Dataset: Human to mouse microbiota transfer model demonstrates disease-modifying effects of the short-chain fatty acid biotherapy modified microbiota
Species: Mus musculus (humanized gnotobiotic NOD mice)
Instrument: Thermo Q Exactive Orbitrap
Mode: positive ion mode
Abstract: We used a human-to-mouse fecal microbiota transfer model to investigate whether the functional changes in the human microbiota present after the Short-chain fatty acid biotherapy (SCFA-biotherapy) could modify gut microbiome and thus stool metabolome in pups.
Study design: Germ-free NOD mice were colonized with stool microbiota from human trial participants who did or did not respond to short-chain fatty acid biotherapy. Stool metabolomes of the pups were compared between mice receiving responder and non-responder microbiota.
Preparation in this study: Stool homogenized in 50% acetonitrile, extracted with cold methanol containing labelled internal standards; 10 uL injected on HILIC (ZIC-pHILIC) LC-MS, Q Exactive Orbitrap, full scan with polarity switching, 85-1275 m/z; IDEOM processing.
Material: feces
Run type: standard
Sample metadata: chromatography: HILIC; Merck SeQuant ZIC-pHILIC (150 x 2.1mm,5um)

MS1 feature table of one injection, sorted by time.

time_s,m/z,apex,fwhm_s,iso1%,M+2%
423,250.072,1.6e5,12,-,-
423,204.124,9.0e4,38,-,-
424,153.091,3.0e5,30,-,-
424,124.112,1.1e5,11,-,-
425,148.043,1.8e5,12,-,-
425,126.092,9.0e4,8,-,-
426,103.087,1.9e5,6,-,-
426,319.896,1.4e5,69,-,-
426,147.113,9.1e4,11,-,-
427,345.142,5.3e5,18,-,-
427,154.098,4.6e5,14,-,-
427,270.155,2.3e5,16,-,-
427,340.328,1.9e5,11,-,-
427,340.180,1.4e5,11,-,-
428,253.129,1.5e5,19,-,-
428,272.054,8.9e4,11,-,-
429,121.075,1.4e5,7,-,-
429,179.082,1.1e5,26,-,-
429,153.103,9.5e4,11,-,-
429,373.258,8.9e4,16,-,-
431,176.038,3.8e5,15,-,-
431,282.120,2.2e5,18,-,-
431,349.180,1.1e5,46,-,-
432,252.159,9.1e4,24,-,-
432,302.565,9.1e4,8,-,-
433,88.076,2.7e5,23,-,-
433,158.118,1.8e5,21,-,-
434,566.116,5.6e5,21,-,-
434,561.118,5.2e5,21,-,-
434,170.082,3.4e5,73,-,-
434,246.170,1.8e5,17,-,-
434,342.266,1.5e5,10,-,-
434,348.105,1.2e5,13,-,-
434,113.060,9.0e4,14,-,-
434,338.342,8.9e4,16,-,-
435,253.924,1.6e5,41,-,-
435,195.066,9.5e4,22,-,-
435,370.234,9.1e4,34,-,-
436,190.072,4.8e5,17,-,-
436,560.116,4.7e5,25,-,-
436,340.192,1.4e5,6,-,-
436,148.061,1.2e5,11,-,-
436,237.124,1.0e5,28,-,-
436,353.207,9.4e4,47,-,-
437,227.139,1.3e5,9,-,-
437,496.125,1.0e5,32,-,-
437,294.207,9.9e4,75,-,-
438,138.055,2.6e5,45,-,-
438,166.108,2.1e5,16,-,-
438,163.133,1.2e5,55,-,-
438,171.063,1.2e5,12,-,-
439,567.118,1.5e5,22,-,-
440,151.097,5.9e5,4,-,-
440,169.108,5.3e5,5,-,-
440,114.066,4.9e5,4,-,-
440,113.071,4.5e5,4,-,-
440,149.082,4.0e5,4,-,-
440,125.071,3.8e5,4,-,-
440,137.071,3.2e5,16,-,-
440,176.093,3.1e5,5,-,-
440,111.055,3.0e5,11,-,-
440,209.103,2.9e5,5,-,-
440,129.066,2.7e5,7,-,-
440,143.082,2.4e5,5,-,-
440,99.055,2.4e5,5,-,-
440,95.061,2.4e5,77,-,-
440,166.073,2.2e5,7,-,-
440,97.076,2.2e5,6,-,-
440,223.119,1.8e5,5,-,-
440,138.103,1.7e5,6,-,-
440,221.117,1.7e5,6,-,-
440,157.098,1.7e5,5,-,-
440,202.109,1.6e5,5,-,-
440,156.114,1.6e5,6,-,-
440,232.119,1.6e5,4,-,-
440,159.113,1.2e5,8,-,-
440,216.124,1.1e5,12,-,-
440,215.078,1.1e5,41,-,-
440,198.124,1.1e5,10,-,-
440,123.100,9.7e4,42,-,-
440,139.089,8.9e4,10,-,-
440,187.145,8.9e4,7,-,-
442,340.042,1.1e5,51,-,-
443,201.113,1.0e5,31,-,-
444,284.222,9.9e4,21,-,-
445,212.117,1.2e5,9,-,-
445,129.957,1.1e5,73,-,-
445,121.050,9.3e4,30,-,-
446,130.087,4.4e5,16,-,-
446,348.257,1.1e5,64,-,-
446,424.025,1.0e5,32,-,-
446,240.132,9.7e4,28,-,-
447,148.097,5.9e5,25,-,-
447,116.071,4.6e5,14,-,-
447,147.960,8.9e4,45,-,-
448,302.040,2.5e5,31,-,-
448,340.192,1.6e5,20,-,-
448,154.050,1.1e5,14,-,-
448,174.055,1.0e5,36,-,-
449,173.129,1.0e5,41,-,-
